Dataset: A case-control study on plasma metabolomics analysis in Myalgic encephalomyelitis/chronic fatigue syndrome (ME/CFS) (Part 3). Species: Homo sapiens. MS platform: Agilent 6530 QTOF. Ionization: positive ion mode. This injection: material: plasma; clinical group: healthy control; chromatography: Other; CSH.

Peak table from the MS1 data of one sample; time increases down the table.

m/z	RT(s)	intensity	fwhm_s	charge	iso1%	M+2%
826.635	373	2.3e3	6	1	52	-
856.646	373	2.1e3	6	-	-	-
300.288	374	7.0e3	95	-	-	-
350.260	374	3.7e3	3	-	-	-
824.652	374	3.5e3	11	-	-	-
200.074	374	3.4e3	20	-	-	-
544.923	374	2.5e3	13	-	-	-
238.210	374	2.3e3	8	-	-	-
686.200	374	6.5e3	5	1	41	23
868.560	374	3.9e3	6	-	-	-
892.616	374	3.2e3	7	-	-	-
912.517	374	2.7e3	9	-	-	-
654.604	374	2.7e3	6	-	-	-
206.094	375	3.0e3	8	-	-	-
910.514	375	2.9e3	5	-	-	-
606.975	375	2.4e3	23	-	-	-
838.633	375	7.0e3	5	-	-	-
913.492	375	4.5e3	8	1	56	71
840.647	375	2.5e3	9	-	-	-
269.244	375	2.5e3	4	-	-	-
276.194	375	2.3e3	3	-	-	-
140.127	375	2.1e3	2	-	-	-
758.575	375	2.1e3	4	-	-	-
168.120	376	2.1e3	4	-	-	-
584.525	376	2.3e3	4	-	-	-
230.140	377	4.5e3	20	-	-	-
323.193	377	2.5e3	2	-	-	-
584.536	377	2.4e3	4	-	-	-
668.617	377	4.2e3	9	-	-	-
258.098	377	4.2e3	9	-	-	-
140.117	377	2.2e3	4	-	-	-
660.555	378	7.3e3	5	1	50	-
799.642	378	4.7e3	6	1	39	-
744.646	378	4.1e3	4	-	-	-
766.574	378	3.3e3	7	-	-	-
236.167	378	6.2e3	19	-	-	-
242.119	378	3.6e3	14	-	-	-
778.587	378	3.5e3	7	-	-	-
566.549	379	4.4e3	5	-	-	-
730.622	379	2.6e3	5	-	-	-
682.631	379	2.2e3	14	-	-	-
480.392	379	3.1e3	7	-	-	-
206.090	379	2.8e3	6	-	-	-
924.016	379	2.7e3	16	-	-	-
761.650	380	8.8e3	6	1	46	-
255.235	380	6.8e3	36	-	-	-
816.637	380	5.3e3	7	1	29	-
272.259	380	4.2e3	5	-	-	-
200.076	380	4.2e3	6	-	-	-
242.225	380	3.9e3	11	-	-	-
178.121	380	3.7e3	21	-	-	-
594.579	380	3.1e3	5	-	-	-
381.292	380	2.7e3	3	-	-	-
686.552	380	2.5e3	4	-	-	-
548.922	380	2.4e3	3	-	-	-
756.628	380	2.2e3	8	-	-	-
125.986	380	2.1e3	3	-	-	-
742.538	380	6.0e3	5	1	54	-
126.101	380	2.4e3	4	-	-	-
642.530	380	2.3e3	4	-	-	-
252.229	381	2.6e3	4	-	-	-
754.572	381	3.1e3	4	-	-	-
680.618	382	8.4e3	7	1	53	-
612.557	382	2.5e3	7	-	-	-
228.105	382	4.8e3	41	-	-	-
493.410	382	3.8e3	6	-	-	-
666.601	382	3.1e3	7	-	-	-
700.570	382	2.1e3	14	-	-	-
344.232	382	2.1e3	4	-	-	-
411.182	383	2.1e3	9	-	-	-
300.144	383	6.5e3	6	-	-	-
413.267	383	4.7e3	32	-	-	-
746.572	383	4.4e3	7	1	46	-
575.499	383	3.7e3	6	1	56	-
615.494	384	6.4e3	5	1	45	-
153.136	384	3.4e3	6	-	-	-
592.950	384	2.2e3	8	-	-	-
695.636	384	6.2e3	6	-	-	-
138.126	384	5.4e3	18	-	-	-
136.063	384	3.0e3	3	-	-	-
652.591	384	2.9e3	6	1	60	-
548.928	384	2.9e3	26	-	-	-
254.244	384	2.4e3	6	-	-	-
700.574	384	2.4e3	2	-	-	-
250.985	385	2.7e3	7	-	-	-
323.195	385	2.7e3	8	-	-	-
670.596	385	2.3e3	6	-	-	-
684.607	385	2.2e3	2	-	-	-
551.926	385	3.3e3	6	-	-	-
601.522	386	4.8e3	5	1	47	-
813.680	386	4.3e3	9	-	-	-
600.526	386	4.1e3	5	-	-	-
140.903	386	2.4e3	8	-	-	-
138.906	386	3.0e3	19	-	-	-
898.524	386	2.2e3	6	-	-	-
628.564	387	3.7e3	6	-	-	-
151.095	387	3.1e3	17	-	-	-
166.099	387	3.1e3	10	-	-	-
523.885	387	3.1e3	6	-	-	-
746.593	387	2.5e3	3	-	-	-
832.685	387	2.4e3	4	-	-	-
159.032	387	2.2e3	3	-	-	-
684.614	387	2.2e3	3	-	-	-
585.504	387	2.1e3	7	-	-	-
692.617	387	6.4e3	5	1	58	-
200.074	387	3.6e3	10	-	-	-
558.486	387	2.8e3	6	-	-	-
592.943	387	2.5e3	4	-	-	-
796.632	387	2.3e3	5	-	-	-
545.930	387	2.2e3	49	-	-	-
168.119	387	2.2e3	4	-	-	-
678.601	388	6.5e3	6	1	57	-
369.351	388	4.5e3	8	-	-	-
250.989	388	3.4e3	14	-	-	-
874.665	388	2.3e3	6	-	-	-
535.912	388	3.8e3	18	-	-	-
824.649	388	3.2e3	7	-	-	-
831.690	388	2.9e3	8	1	51	-
795.631	388	2.5e3	4	-	-	-
559.949	389	3.6e3	54	-	-	-
252.225	389	2.4e3	9	-	-	-
302.144	389	2.9e3	12	-	-	-
352.108	391	3.1e3	5	-	-	-
772.618	391	2.9e3	6	-	-	-
140.903	391	2.6e3	9	-	-	-
390.286	391	4.0e3	11	-	-	-
236.167	392	6.2e3	55	-	-	-
821.645	392	2.8e3	5	-	-	-
436.325	392	2.2e3	6	-	-	-
802.647	392	2.4e3	5	-	-	-
523.879	393	2.4e3	29	-	-	-
848.648	393	2.1e3	8	-	-	-
165.113	393	3.3e3	14	-	-	-
256.821	393	2.7e3	10	-	-	-
323.198	393	2.5e3	5	-	-	-
242.224	394	4.8e3	21	-	-	-
242.118	394	3.3e3	3	-	-	-
238.210	394	2.6e3	9	-	-	-
748.629	394	2.6e3	8	1	48	-
560.947	394	2.5e3	6	-	-	-
435.320	395	5.3e3	30	-	-	-
195.122	395	6.3e3	20	-	-	-
464.371	395	3.1e3	6	-	-	-
252.227	395	2.7e3	8	-	-	-
338.092	396	7.4e3	25	-	-	-
230.139	396	3.7e3	22	-	-	-
924.014	396	2.7e3	16	-	-	-
166.101	396	2.7e3	5	-	-	-
662.569	396	2.2e3	9	-	-	-
802.655	396	2.2e3	4	-	-	-
697.649	396	3.8e3	5	-	-	-
254.240	396	3.0e3	17	-	-	-
767.551	396	2.2e3	5	-	-	-
592.945	396	2.1e3	4	-	-	-
679.430	397	7.5e3	5	1	53	-
272.265	397	3.7e3	7	-	-	-
136.068	397	2.4e3	4	-	-	-
767.539	397	3.3e3	3	-	-	-
440.214	398	5.6e3	30	-	-	-
766.549	398	4.3e3	5	-	-	-
219.205	398	2.9e3	16	-	-	-
214.089	398	2.8e3	8	-	-	-
369.349	398	2.2e3	6	-	-	-
467.244	398	2.1e3	20	-	-	-
723.475	398	2.1e3	5	-	-	-
135.084	399	6.9e3	29	-	-	-
283.262	399	3.4e3	25	-	-	-
258.099	399	3.3e3	22	-	-	-
196.864	399	2.2e3	7	-	-	-
454.234	399	2.1e3	10	-	-	-
850.666	399	8.0e3	9	1	63	-
178.122	399	2.6e3	3	-	-	-
426.200	400	6.9e3	18	-	-	-
206.089	400	3.5e3	5	-	-	-
450.356	400	2.7e3	6	-	-	-
242.122	400	4.1e3	6	-	-	-
250.987	400	3.7e3	12	-	-	-
824.651	401	6.0e3	7	1	64	-
411.187	401	2.4e3	6	-	-	-
352.247	401	2.9e3	26	-	-	-
436.328	401	2.1e3	8	-	-	-
199.172	401	3.2e3	7	-	-	-
566.944	401	2.8e3	14	-	-	-
195.121	402	4.2e3	5	-	-	-
1148.321	402	3.4e3	4	1	62	-
778.596	402	2.8e3	8	-	-	-
551.627	402	2.3e3	8	-	-	-
390.282	402	3.0e3	9	-	-	-
730.576	402	2.6e3	7	-	-	-
766.587	402	2.6e3	9	-	-	-
877.675	403	6.9e3	7	1	55	-
151.095	403	2.7e3	6	-	-	-
938.551	403	5.6e3	4	1	60	81
951.581	403	2.3e3	10	-	-	-
126.102	404	2.1e3	5	-	-	-
752.562	404	3.9e3	33	-	-	-
548.924	404	2.9e3	4	-	-	-
592.947	404	2.7e3	11	-	-	-
998.506	404	2.4e3	7	1	60	-
154.123	404	2.1e3	3	-	-	-
